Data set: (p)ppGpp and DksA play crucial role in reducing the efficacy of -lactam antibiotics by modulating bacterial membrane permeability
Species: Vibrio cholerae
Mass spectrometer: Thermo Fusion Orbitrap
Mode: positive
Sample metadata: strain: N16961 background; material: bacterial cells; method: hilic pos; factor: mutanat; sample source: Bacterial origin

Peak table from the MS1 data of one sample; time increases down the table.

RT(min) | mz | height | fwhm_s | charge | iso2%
10.26 | 234.891 | 4.7e3 | 43 | - | -
10.26 | 176.023 | 4.5e3 | 48 | - | -
10.26 | 500.627 | 4.5e3 | 39 | - | -
10.29 | 420.673 | 4.2e3 | 69 | - | -
10.32 | 186.160 | 7.6e3 | 74 | - | -
10.32 | 195.123 | 5.4e3 | 12 | - | -
10.35 | 347.316 | 5.5e3 | 12 | - | -
10.35 | 246.790 | 5.1e3 | 190 | - | -
10.38 | 263.249 | 7.2e3 | 25 | - | -
10.38 | 460.627 | 5.2e3 | 44 | - | -
10.38 | 484.556 | 4.2e3 | 21 | - | -
10.41 | 169.037 | 5.3e3 | 108 | - | -
10.41 | 155.143 | 5.2e3 | 246 | - | -
10.41 | 392.658 | 4.8e3 | 58 | - | -
10.41 | 608.636 | 4.8e3 | 76 | - | -
10.41 | 784.522 | 4.2e3 | 14 | - | -
10.44 | 232.842 | 1.0e4 | 470 | - | -
10.44 | 195.123 | 5.8e3 | 9 | - | -
10.44 | 200.184 | 5.1e3 | 76 | - | -
10.44 | 306.272 | 4.2e3 | 159 | - | -
10.47 | 377.263 | 4.6e3 | 18 | - | -
10.50 | 408.723 | 6.5e3 | 262 | - | -
10.50 | 596.703 | 5.6e3 | 168 | - | -
10.50 | 75.055 | 5.2e3 | 300 | - | -
10.50 | 200.128 | 4.2e3 | 32 | - | -
10.50 | 170.129 | 4.1e3 | 12 | - | -
10.53 | 468.582 | 4.8e3 | 273 | - | -
10.56 | 195.122 | 5.6e3 | 9 | - | -
10.56 | 398.644 | 4.6e3 | 69 | - | -
10.56 | 235.190 | 4.2e3 | 34 | - | -
10.58 | 172.153 | 5.7e3 | 293 | - | -
10.58 | 200.894 | 4.6e3 | 41 | - | -
10.58 | 355.012 | 4.2e3 | 87 | - | -
10.61 | 203.081 | 9.7e3 | 67 | - | -
10.61 | 376.788 | 6.1e3 | 238 | - | -
10.61 | 390.660 | 5.3e3 | 89 | - | -
10.61 | 223.097 | 4.4e3 | 80 | - | -
10.64 | 315.212 | 4.9e3 | 23 | - | -
10.64 | 134.063 | 4.1e3 | 67 | - | -
10.67 | 257.248 | 9.3e3 | 119 | - | -
10.67 | 195.123 | 7.4e3 | 34 | - | -
10.67 | 510.677 | 4.7e3 | 156 | - | -
10.67 | 351.330 | 4.4e3 | 81 | - | -
10.70 | 384.696 | 1.3e4 | 165 | - | -
10.73 | 277.265 | 2.3e4 | 355 | - | -
10.73 | 308.767 | 1.5e4 | 346 | - | -
10.73 | 276.253 | 6.3e3 | 19 | - | -
10.73 | 266.839 | 4.7e3 | 66 | - | -
10.73 | 280.276 | 4.3e3 | 30 | - | -
10.76 | 458.629 | 7.1e3 | 179 | - | -
10.76 | 294.291 | 5.0e3 | 14 | - | -
10.76 | 436.647 | 4.3e3 | 39 | - | -
10.79 | 406.744 | 4.9e3 | 221 | - | -
10.79 | 86.060 | 4.3e3 | 19 | - | -
10.82 | 668.592 | 6.6e3 | 34 | - | -
10.82 | 584.609 | 5.0e3 | 105 | - | -
10.82 | 362.707 | 4.5e3 | 19 | - | -
10.82 | 300.812 | 4.1e3 | 53 | - | -
10.85 | 316.727 | 1.1e4 | 277 | - | -
10.85 | 374.686 | 6.9e3 | 35 | - | -
10.88 | 392.652 | 4.6e3 | 11 | - | -
10.88 | 486.553 | 4.3e3 | 99 | - | -
10.88 | 345.087 | 4.1e3 | 23 | - | -
10.91 | 392.288 | 4.6e3 | 37 | - | -
10.91 | 152.128 | 4.6e3 | 64 | - | -
10.94 | 158.173 | 2.0e4 | 30 | - | -
10.97 | 236.831 | 5.4e3 | 25 | - | -
10.97 | 340.686 | 4.8e3 | 113 | - | -
10.97 | 158.922 | 4.4e3 | 51 | - | -
11.00 | 434.747 | 5.4e3 | 191 | - | -
11.03 | 112.076 | 6.5e3 | 147 | - | -
11.06 | 178.873 | 2.9e4 | 794 | - | -
11.06 | 306.774 | 1.2e4 | 172 | - | -
11.06 | 276.253 | 7.4e3 | 37 | - | -
11.09 | 360.978 | 5.4e3 | 140 | - | -
11.09 | 87.044 | 4.1e3 | 74 | - | -
11.12 | 538.162 | 4.4e3 | 55 | - | -
11.15 | 176.093 | 4.9e3 | 94 | - | -
11.18 | 195.123 | 7.0e3 | 16 | - | -
11.18 | 482.656 | 5.4e3 | 151 | - | -
11.18 | 134.063 | 5.1e3 | 18 | - | -
11.20 | 200.997 | 8.8e3 | 23 | - | -
11.20 | 558.585 | 4.7e3 | 43 | - | -
11.20 | 382.705 | 4.1e3 | 12 | - | -
11.23 | 143.107 | 5.3e3 | 30 | - | -
11.23 | 415.212 | 5.2e3 | 96 | - | -
11.23 | 362.787 | 5.1e3 | 16 | - | -
11.23 | 360.790 | 4.5e3 | 19 | - | -
11.23 | 262.978 | 4.4e3 | 32 | - | -
11.26 | 588.927 | 2.2e4 | 23 | 1 | -
11.26 | 172.956 | 8.0e3 | 21 | - | -
11.26 | 196.004 | 4.4e3 | 18 | - | -
11.26 | 384.834 | 4.4e3 | 23 | - | -
11.29 | 173.985 | 2.6e4 | 21 | - | -
11.29 | 199.001 | 2.0e4 | 21 | - | -
11.29 | 565.911 | 1.2e4 | 16 | 1 | -
11.29 | 310.902 | 6.2e3 | 19 | - | -
11.29 | 529.890 | 5.7e3 | 23 | - | -
11.29 | 286.857 | 4.6e3 | 12 | - | -
11.32 | 570.917 | 2.1e4 | 21 | 1 | -
11.32 | 215.011 | 1.5e4 | 19 | - | -
11.32 | 603.928 | 8.2e3 | 14 | - | -
11.32 | 547.901 | 7.9e3 | 18 | 1 | -
11.32 | 626.944 | 6.4e3 | 16 | - | -
11.32 | 602.944 | 6.2e3 | 18 | - | -
11.32 | 154.977 | 6.2e3 | 21 | - | -
11.32 | 607.949 | 5.8e3 | 19 | - | -
11.32 | 153.979 | 5.6e3 | 19 | - | -
11.32 | 195.005 | 5.3e3 | 14 | - | -
11.32 | 344.743 | 4.6e3 | 78 | - | -
11.35 | 584.933 | 3.2e4 | 18 | 1 | 24
11.35 | 566.923 | 1.2e4 | 16 | 1 | 57
11.35 | 561.917 | 1.0e4 | 16 | 1 | -
11.35 | 582.939 | 4.9e3 | 21 | - | -
11.35 | 86.097 | 4.1e3 | 46 | - | -
11.41 | 564.928 | 6.1e3 | 28 | - | -
11.41 | 560.630 | 4.1e3 | 14 | - | -
11.44 | 203.085 | 1.1e4 | 12 | - | -
11.44 | 203.081 | 9.7e3 | 12 | - | -
11.44 | 368.862 | 5.9e3 | 81 | - | -
11.47 | 263.249 | 7.8e3 | 130 | - | -
11.47 | 328.736 | 5.6e3 | 66 | - | -
11.47 | 310.820 | 4.2e3 | 75 | - | -
11.47 | 534.703 | 4.1e3 | 14 | - | -
11.53 | 560.933 | 6.1e3 | 25 | - | -
11.53 | 312.762 | 4.4e3 | 51 | - | -
11.56 | 308.772 | 6.7e3 | 35 | - | -
11.56 | 408.626 | 5.8e3 | 66 | - | -
11.56 | 137.046 | 5.3e3 | 194 | - | -
11.62 | 112.051 | 6.7e3 | 30 | - | -
11.65 | 371.101 | 4.7e3 | 69 | - | -
11.65 | 520.629 | 4.6e3 | 18 | - | -
11.65 | 360.978 | 4.5e3 | 34 | - | -
11.65 | 252.863 | 4.1e3 | 39 | - | -
11.68 | 450.721 | 5.4e3 | 64 | - | -
11.68 | 134.063 | 4.3e3 | 46 | - | -
11.68 | 248.230 | 4.2e3 | 39 | - | -
11.71 | 252.805 | 7.6e3 | 43 | - | -
11.71 | 658.542 | 4.3e3 | 14 | - | -
11.71 | 200.173 | 4.3e3 | 57 | - | -
11.74 | 200.128 | 5.1e3 | 96 | - | -
11.77 | 132.150 | 1.4e4 | 661 | - | -
11.77 | 122.089 | 7.5e3 | 30 | - | -
11.77 | 510.677 | 5.5e3 | 68 | - | -
11.77 | 185.117 | 4.8e3 | 16 | - | -
11.77 | 114.066 | 4.4e3 | 60 | - | -
11.77 | 218.860 | 4.2e3 | 35 | - | -
11.80 | 470.579 | 6.0e3 | 73 | - | -
11.82 | 268.104 | 5.5e3 | 188 | - | -
11.82 | 347.316 | 4.5e3 | 21 | - | -
11.82 | 234.243 | 4.1e3 | 23 | - | -
11.85 | 125.071 | 6.1e3 | 67 | - | -
11.88 | 392.658 | 5.1e3 | 249 | - | -
11.88 | 298.221 | 4.1e3 | 12 | - | -
11.91 | 508.679 | 7.4e3 | 39 | - | -
11.91 | 309.247 | 6.0e3 | 163 | - | -
11.91 | 446.679 | 4.6e3 | 28 | - | -
11.91 | 421.322 | 4.5e3 | 103 | - | -
11.91 | 294.291 | 4.2e3 | 71 | - | -
11.94 | 484.556 | 4.5e3 | 62 | - | -
11.94 | 152.128 | 4.4e3 | 36 | - | -
12.00 | 484.254 | 4.9e3 | 9 | - | -
12.00 | 252.863 | 4.3e3 | 9 | - | -
12.00 | 197.154 | 4.1e3 | 28 | - | -
12.03 | 199.169 | 2.5e4 | 202 | - | -
12.03 | 172.851 | 4.8e3 | 83 | - | -
12.03 | 686.563 | 4.2e3 | 11 | - | -
12.09 | 382.705 | 5.1e3 | 23 | - | -
12.09 | 684.566 | 4.4e3 | 12 | - | -
12.12 | 436.744 | 4.8e3 | 32 | - | -
12.12 | 406.744 | 4.2e3 | 28 | - | -
12.15 | 195.123 | 7.8e3 | 55 | - | -
12.15 | 113.071 | 5.4e3 | 43 | - | -
12.15 | 286.777 | 5.2e3 | 43 | - | -
12.15 | 266.839 | 4.5e3 | 73 | - | -
12.18 | 588.651 | 4.5e3 | 176 | - | -
12.21 | 128.071 | 4.5e3 | 80 | - | -
12.24 | 378.681 | 6.0e3 | 401 | - | -
12.24 | 474.603 | 4.4e3 | 73 | - | -
12.27 | 378.675 | 5.2e3 | 34 | - | -
12.27 | 136.076 | 4.6e3 | 53 | - | -
12.30 | 94.930 | 3.8e4 | 25 | - | -
12.30 | 334.865 | 5.9e3 | 37 | - | -
12.30 | 173.542 | 5.5e3 | 7 | - | -
12.30 | 610.633 | 5.3e3 | 259 | - | -
12.30 | 608.636 | 4.8e3 | 57 | - | -
12.30 | 200.894 | 4.6e3 | 84 | - | -
12.30 | 137.107 | 4.1e3 | 9 | - | -
12.33 | 195.123 | 7.3e3 | 16 | - | -
12.33 | 562.627 | 5.4e3 | 21 | - | -
12.33 | 287.780 | 4.1e3 | 12 | - | -
12.36 | 620.586 | 4.5e3 | 20 | - | -
12.36 | 392.288 | 4.4e3 | 112 | - | -
12.39 | 376.683 | 7.4e3 | 14 | - | -
12.39 | 346.740 | 4.3e3 | 45 | - | -
12.42 | 276.253 | 7.4e3 | 36 | - | -
12.42 | 546.653 | 6.8e3 | 255 | - | -
12.42 | 309.247 | 6.0e3 | 46 | - | -
12.42 | 406.744 | 5.7e3 | 7 | - | -
12.42 | 421.322 | 4.4e3 | 27 | - | -
12.48 | 223.096 | 5.0e3 | 53 | - | -
12.48 | 227.201 | 5.0e3 | 64 | - | -
12.51 | 155.974 | 5.0e4 | 9 | - | -
12.51 | 561.917 | 3.4e4 | 7 | 1 | -
12.51 | 197.001 | 3.3e4 | 11 | - | -
12.51 | 566.923 | 3.2e4 | 9 | 1 | -
12.51 | 570.917 | 1.8e4 | 11 | 1 | -
12.51 | 173.985 | 1.7e4 | 7 | - | -
12.51 | 199.001 | 1.7e4 | 16 | - | -
12.51 | 603.928 | 1.6e4 | 11 | - | -
12.51 | 582.939 | 1.4e4 | 9 | - | -
12.51 | 602.944 | 1.4e4 | 14 | - | -
12.51 | 564.928 | 1.1e4 | 20 | - | -
12.51 | 607.949 | 1.0e4 | 11 | - | -
12.51 | 560.933 | 9.4e3 | 16 | - | -
12.51 | 543.906 | 8.4e3 | 7 | - | -
12.51 | 626.944 | 8.3e3 | 11 | - | -
12.51 | 565.912 | 7.0e3 | 21 | - | -
12.51 | 215.011 | 6.9e3 | 9 | - | -
12.51 | 579.928 | 6.3e3 | 11 | - | -
12.51 | 200.997 | 6.3e3 | 14 | - | -
12.54 | 547.901 | 5.8e3 | 21 | - | -
12.54 | 86.060 | 4.7e3 | 12 | - | -
12.54 | 185.154 | 4.7e3 | 105 | - | -
12.54 | 398.644 | 4.4e3 | 96 | - | -
12.54 | 331.045 | 4.3e3 | 45 | - | -
12.57 | 134.081 | 5.2e3 | 30 | - | -
12.57 | 125.107 | 5.0e3 | 89 | - | -
12.57 | 534.703 | 4.3e3 | 46 | - | -
12.60 | 398.673 | 8.4e3 | 60 | - | -
12.60 | 195.123 | 6.4e3 | 18 | - | -
12.60 | 456.631 | 5.3e3 | 32 | - | -
12.60 | 596.703 | 5.0e3 | 87 | - | -
12.60 | 390.718 | 4.3e3 | 46 | - | -
12.63 | 282.279 | 6.3e3 | 48 | - | -
12.66 | 588.928 | 7.6e3 | 21 | - | -
12.69 | 482.655 | 4.5e3 | 66 | - | -
12.69 | 348.759 | 4.3e3 | 91 | - | -
12.74 | 236.831 | 5.1e3 | 43 | - | -
12.74 | 584.609 | 4.5e3 | 204 | - | -
12.74 | 302.255 | 4.2e3 | 32 | - | -
12.77 | 141.005 | 5.5e3 | 178 | - | -
12.77 | 366.725 | 5.2e3 | 133 | - | -
12.77 | 169.037 | 4.3e3 | 48 | - | -
12.80 | 200.023 | 4.6e4 | 250 | - | -
12.80 | 175.133 | 1.0e4 | 12 | - | -
12.80 | 263.249 | 7.3e3 | 39 | - | -
12.89 | 536.604 | 4.9e3 | 27 | - | -
12.89 | 176.093 | 4.9e3 | 27 | - | -
12.92 | 200.894 | 6.0e3 | 18 | - | -
12.95 | 350.764 | 9.0e3 | 34 | - | -
12.95 | 289.141 | 4.5e3 | 121 | - | -
12.98 | 73.065 | 4.3e3 | 25 | - | -
13.01 | 200.128 | 6.0e3 | 94 | - | -
13.01 | 380.707 | 5.6e3 | 21 | - | -
13.01 | 608.635 | 4.5e3 | 28 | - | -
13.04 | 195.123 | 7.2e3 | 30 | - | -
13.04 | 362.714 | 5.1e3 | 234 | - | -
13.04 | 328.736 | 5.0e3 | 48 | - | -
13.04 | 560.630 | 4.7e3 | 29 | - | -
13.04 | 87.044 | 4.3e3 | 87 | - | -
13.07 | 175.133 | 8.2e3 | 29 | - | -
13.10 | 424.697 | 6.4e3 | 100 | - | -
13.10 | 276.832 | 6.3e3 | 218 | - | -
13.13 | 474.603 | 4.2e3 | 62 | - | -
13.13 | 382.705 | 4.1e3 | 37 | - | -
13.19 | 268.831 | 8.3e3 | 332 | - | -
13.19 | 408.741 | 4.9e3 | 23 | - | -
13.19 | 286.776 | 4.3e3 | 41 | - | -
13.25 | 181.028 | 4.3e4 | 541 | - | -
13.25 | 203.085 | 1.4e4 | 94 | - | -
13.28 | 203.081 | 2.4e4 | 9 | - | -
13.28 | 486.650 | 5.0e3 | 18 | - | -
13.28 | 351.330 | 4.8e3 | 204 | - | -
13.28 | 558.585 | 4.5e3 | 9 | - | -
13.28 | 243.232 | 4.3e3 | 25 | - | -
13.28 | 588.651 | 4.2e3 | 34 | - | -
13.31 | 306.264 | 6.0e3 | 84 | - | -
13.34 | 195.122 | 7.3e3 | 9 | - | -
13.40 | 263.249 | 8.3e3 | 16 | - | -
13.40 | 172.851 | 4.6e3 | 78 | - | -
13.40 | 562.627 | 4.4e3 | 23 | - | -
13.46 | 195.123 | 7.3e3 | 12 | - | -
13.46 | 486.553 | 5.5e3 | 99 | - | -
13.49 | 124.024 | 5.3e3 | 137 | - | -
13.52 | 129.102 | 4.7e3 | 50 | - | -
13.52 | 320.280 | 4.3e3 | 53 | - | -
13.55 | 94.930 | 4.2e4 | 73 | - | -
13.55 | 263.249 | 6.2e3 | 9 | - | -
13.55 | 596.703 | 5.1e3 | 94 | - | -
13.55 | 544.656 | 4.3e3 | 62 | - | -
13.55 | 452.718 | 4.2e3 | 51 | - | -
13.58 | 124.039 | 2.1e4 | 385 | - | -
13.58 | 538.163 | 5.2e3 | 238 | - | -
13.58 | 237.185 | 4.1e3 | 30 | - | -
13.60 | 294.291 | 4.9e3 | 78 | - | -
13.66 | 314.788 | 9.4e3 | 303 | - | -
13.66 | 684.566 | 4.3e3 | 48 | - | -
13.69 | 195.123 | 7.0e3 | 18 | - | -
13.69 | 394.347 | 6.7e3 | 543 | - | -
13.72 | 127.123 | 4.8e3 | 133 | - | -
13.72 | 274.246 | 4.8e3 | 136 | - | -
13.72 | 197.154 | 4.2e3 | 105 | - | -
13.75 | 188.128 | 4.7e3 | 21 | - | -
13.75 | 332.162 | 4.4e3 | 45 | - | -
13.75 | 97.101 | 4.3e3 | 41 | - | -
13.75 | 390.718 | 4.2e3 | 19 | - | -
13.78 | 562.627 | 4.5e3 | 136 | - | -
13.81 | 96.928 | 9.6e3 | 296 | - | -
13.81 | 113.071 | 5.9e3 | 27 | - | -
13.81 | 151.112 | 4.8e3 | 16 | - | -
13.81 | 406.744 | 4.5e3 | 85 | - | -
13.84 | 278.952 | 1.1e4 | 394 | - | -
13.84 | 284.805 | 4.9e3 | 82 | - | -
13.87 | 315.253 | 4.6e3 | 35 | - | -
13.93 | 252.919 | 5.2e3 | 76 | - | -
13.93 | 114.066 | 4.8e3 | 174 | - | -
13.96 | 215.164 | 5.0e3 | 82 | - | -
13.96 | 158.096 | 4.6e3 | 340 | - | -
13.96 | 484.556 | 4.3e3 | 30 | - | -
13.99 | 414.618 | 4.1e3 | 14 | - | -
14.02 | 345.087 | 5.0e3 | 14 | - | -
14.02 | 558.585 | 4.3e3 | 30 | - | -
14.02 | 238.180 | 4.1e3 | 69 | - | -
14.02 | 141.091 | 4.1e3 | 57 | - | -
14.05 | 246.790 | 4.4e3 | 223 | - | -
14.08 | 252.181 | 7.4e3 | 110 | - | -
14.08 | 174.112 | 4.4e3 | 66 | - | -
14.08 | 209.154 | 4.1e3 | 89 | - | -
14.11 | 136.105 | 1.5e4 | 348 | - | -
14.11 | 99.117 | 8.7e3 | 222 | - | -
14.11 | 402.668 | 7.4e3 | 32 | - | -
14.14 | 71.086 | 1.5e4 | 612 | - | -
14.14 | 182.032 | 4.3e3 | 57 | - | -
14.14 | 127.087 | 4.1e3 | 30 | - | -
14.17 | 195.123 | 8.0e3 | 27 | - | -
14.20 | 468.582 | 5.7e3 | 32 | - | -
14.20 | 116.986 | 4.3e3 | 69 | - | -
14.20 | 390.718 | 4.2e3 | 43 | - | -
14.22 | 134.063 | 4.7e3 | 128 | - | -
14.31 | 195.123 | 7.5e3 | 12 | - | -
14.31 | 374.686 | 4.7e3 | 69 | - | -
14.34 | 248.782 | 5.0e3 | 158 | - | -
14.40 | 294.790 | 4.4e3 | 80 | - | -
14.40 | 298.221 | 4.2e3 | 73 | - | -
14.43 | 185.117 | 4.7e3 | 110 | - | -
14.46 | 195.123 | 6.4e3 | 14 | - | -
14.49 | 588.651 | 4.3e3 | 9 | - | -
14.55 | 282.840 | 5.1e3 | 131 | - | -
14.55 | 98.919 | 4.3e3 | 25 | - | -
14.58 | 101.096 | 5.3e3 | 138 | - | -
14.58 | 294.291 | 4.5e3 | 27 | - | -
14.58 | 450.721 | 4.4e3 | 51 | - | -
14.61 | 94.930 | 4.1e4 | 58 | - | -
14.61 | 315.212 | 4.6e3 | 53 | - | -
14.61 | 284.780 | 4.4e3 | 53 | - | -
14.64 | 366.725 | 4.7e3 | 89 | - | -
14.67 | 293.196 | 5.0e3 | 28 | - | -
14.67 | 346.740 | 4.5e3 | 64 | - | -
14.73 | 277.265 | 2.2e4 | 410 | - | -
14.73 | 340.686 | 5.6e3 | 91 | - | -
14.76 | 310.820 | 5.3e3 | 156 | - | -
14.79 | 263.249 | 8.0e3 | 103 | - | -
14.79 | 150.027 | 4.9e3 | 81 | - | -
14.82 | 372.746 | 6.4e3 | 81 | - | -
14.82 | 358.980 | 5.5e3 | 41 | - | -
14.82 | 86.060 | 5.1e3 | 19 | - | -
14.82 | 484.076 | 5.1e3 | 97 | - | -
14.84 | 376.788 | 6.0e3 | 34 | - | -
14.84 | 221.138 | 5.1e3 | 11 | - | -
14.87 | 234.134 | 6.6e3 | 168 | - | -
14.87 | 586.654 | 4.2e3 | 71 | - | -
14.90 | 283.263 | 4.2e3 | 32 | - | -
14.93 | 195.123 | 7.6e3 | 19 | - | -
14.96 | 278.956 | 7.9e3 | 353 | - | -
14.96 | 172.851 | 5.4e3 | 81 | - | -
14.96 | 568.635 | 4.5e3 | 11 | - | -
15.02 | 420.319 | 3.2e4 | 654 | - | -
15.02 | 175.133 | 9.3e3 | 101 | - | -
15.02 | 253.216 | 4.6e3 | 62 | - | -
15.05 | 104.079 | 5.6e3 | 145 | - | -
15.05 | 474.603 | 4.8e3 | 32 | - | -
15.05 | 98.919 | 4.7e3 | 81 | - | -
15.05 | 298.221 | 4.2e3 | 16 | - | -
15.05 | 344.743 | 4.1e3 | 34 | - | -
15.11 | 386.694 | 4.5e3 | 106 | - | -
15.14 | 448.117 | 4.1e3 | 19 | - | -
15.17 | 219.174 | 4.6e3 | 14 | - | -
15.17 | 468.582 | 4.3e3 | 67 | - | -
15.17 | 167.048 | 4.2e3 | 105 | - | -
15.23 | 289.237 | 8.8e3 | 106 | - | -
15.23 | 175.163 | 4.5e3 | 179 | - | -
15.32 | 139.148 | 1.1e4 | 422 | - | -
15.35 | 263.249 | 9.3e3 | 37 | - | -
15.35 | 195.123 | 8.0e3 | 21 | - | -
15.35 | 118.094 | 6.8e3 | 32 | - | -
15.35 | 460.626 | 4.8e3 | 163 | - | -
15.35 | 536.603 | 4.8e3 | 66 | - | -
15.38 | 196.952 | 1.1e4 | 305 | - | -
15.38 | 248.230 | 4.4e3 | 41 | - | -
